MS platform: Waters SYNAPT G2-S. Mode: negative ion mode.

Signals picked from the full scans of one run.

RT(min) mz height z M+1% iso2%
9.65 812.423 1.0e3 - - -
9.67 622.207 2.1e3 - - -
9.67 317.212 1.5e3 - - -
9.67 939.503 1.2e3 - - -
9.67 985.538 9.5e2 - - -
9.67 579.219 7.1e2 - - -
9.67 896.489 6.8e2 - - -
9.68 327.232 3.7e3 - - -
9.68 572.297 3.1e3 1 28 -
9.68 850.479 1.4e3 1 48 91
9.68 916.521 8.9e2 - - -
9.68 913.520 8.4e2 - - -
9.68 720.370 7.4e2 - - -
9.70 795.421 3.0e3 - - -
9.70 489.276 2.5e3 - - -
9.70 667.305 2.3e3 - - -
9.70 806.585 1.2e3 - - -
9.70 792.396 8.9e2 - - -
9.70 1014.508 4.8e2 - - -
9.73 699.243 3.0e3 1 40 -
9.73 1067.605 2.4e3 - - -
9.73 743.393 1.6e3 - - -
9.73 768.394 1.4e3 - - -
9.73 464.278 1.4e3 - - -
9.73 925.523 8.0e2 - - -
9.73 940.507 7.7e2 - - -
9.73 833.406 7.5e2 - - -
9.73 794.503 7.3e2 - - -
9.73 960.467 5.4e2 - - -
9.75 544.264 4.0e3 - - -
9.75 578.212 3.7e3 - - -
9.75 351.220 2.8e3 - - -
9.75 828.480 1.8e3 - - -
9.75 806.496 1.5e3 1 60 -
9.75 820.429 7.0e2 - - -
9.76 1043.607 2.4e3 - - -
9.76 984.532 1.8e3 - - -
9.76 329.248 1.7e3 - - -
9.76 836.425 7.6e2 - - -
9.76 818.502 7.4e2 - - -
